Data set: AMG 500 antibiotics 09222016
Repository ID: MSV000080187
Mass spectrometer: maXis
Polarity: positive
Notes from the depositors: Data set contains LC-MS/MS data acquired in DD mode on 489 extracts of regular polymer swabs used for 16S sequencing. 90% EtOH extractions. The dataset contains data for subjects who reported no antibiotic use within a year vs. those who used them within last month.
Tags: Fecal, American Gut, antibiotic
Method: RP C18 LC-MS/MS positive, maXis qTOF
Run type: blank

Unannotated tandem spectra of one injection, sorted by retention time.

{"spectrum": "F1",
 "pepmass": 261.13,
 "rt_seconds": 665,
 "ions": {"150.92": 13.0, "150.98": 8.9, "174.97": 15.0, "202.96": 21.1, "223.86": 11.4, "231.98": 11.8, "244.90": 14.2, "245.92": 11.0, "249.90": 15.0, "254.95": 11.0, "256.88": 10.2, "259.11": 30.9, "261.08": 15.4, "261.13": 100.0}}

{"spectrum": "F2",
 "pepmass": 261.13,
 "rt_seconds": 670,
 "ions": {"111.89": 5.7, "131.00": 5.4, "150.99": 4.4, "181.10": 6.8, "184.99": 3.8, "188.94": 4.1, "200.20": 3.8, "209.89": 3.8, "212.93": 4.5, "231.42": 5.1, "231.66": 6.5, "234.44": 3.8, "248.45": 6.9, "261.13": 100.0}}

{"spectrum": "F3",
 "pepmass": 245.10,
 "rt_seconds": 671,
 "ions": {"129.96": 15.1, "145.97": 6.5, "174.99": 11.9, "202.99": 9.2, "209.65": 14.2, "217.93": 12.5, "227.18": 8.6, "231.92": 11.0, "240.84": 11.0, "245.10": 100.0}}

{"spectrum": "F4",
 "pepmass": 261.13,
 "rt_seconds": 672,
 "ions": {"134.99": 9.6, "152.93": 7.6, "153.93": 12.7, "161.89": 8.9, "165.93": 15.0, "179.01": 9.2, "180.97": 9.9, "190.87": 6.4, "190.99": 9.2, "210.97": 12.7, "238.45": 7.0, "243.89": 12.7, "255.92": 10.2, "261.13": 100.0}}

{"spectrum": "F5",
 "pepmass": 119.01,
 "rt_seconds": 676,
 "ions": {"74.95": 62.3, "91.95": 31.9, "94.94": 100.0, "96.51": 66.7, "104.52": 63.7, "106.29": 36.2, "113.96": 33.3}}

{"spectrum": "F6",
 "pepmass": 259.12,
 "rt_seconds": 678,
 "ions": {"107.09": 5.7, "131.09": 6.4, "137.01": 5.2, "143.07": 4.5, "146.97": 4.8, "154.98": 7.6, "184.87": 4.5, "194.95": 5.2, "196.04": 8.4, "225.02": 6.2, "230.24": 5.5, "245.07": 6.4, "259.07": 8.3, "259.12": 100.0}}

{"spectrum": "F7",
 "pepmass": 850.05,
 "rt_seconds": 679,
 "ions": {"243.94": 6.6, "245.94": 8.7, "247.93": 6.9, "339.94": 4.3, "431.94": 5.3, "655.97": 5.1, "675.98": 11.6, "808.00": 100.0, "809.00": 16.5, "850.05": 14.4}}

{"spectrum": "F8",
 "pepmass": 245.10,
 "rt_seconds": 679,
 "ions": {"85.05": 12.7, "116.98": 9.6, "135.97": 8.9, "151.99": 7.0, "222.02": 6.2, "224.02": 4.2, "245.10": 100.0}}

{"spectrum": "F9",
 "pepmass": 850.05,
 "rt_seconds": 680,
 "ions": {"245.93": 9.6, "246.92": 17.3, "563.97": 5.1, "583.98": 4.1, "675.98": 11.6, "808.00": 100.0, "808.99": 9.1, "850.04": 8.5}}

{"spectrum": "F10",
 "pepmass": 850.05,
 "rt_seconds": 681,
 "ions": {"243.95": 5.5, "245.94": 5.7, "246.92": 11.9, "319.94": 5.6, "543.95": 4.4, "635.96": 4.1, "655.97": 7.0, "675.98": 14.2, "808.00": 100.0, "809.00": 15.6, "850.06": 14.8}}

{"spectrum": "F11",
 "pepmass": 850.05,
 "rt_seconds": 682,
 "ions": {"245.94": 6.2, "246.92": 7.8, "247.93": 7.8, "248.92": 5.5, "319.94": 5.0, "431.95": 6.5, "451.94": 5.1, "543.96": 5.6, "563.97": 5.1, "655.97": 5.9, "675.98": 14.5, "808.00": 100.0, "809.00": 22.3, "850.04": 17.0}}

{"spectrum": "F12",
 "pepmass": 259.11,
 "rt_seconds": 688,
 "ions": {"99.74": 4.7, "135.09": 3.8, "226.41": 5.9, "239.89": 4.3, "240.23": 4.9, "259.11": 100.0}}
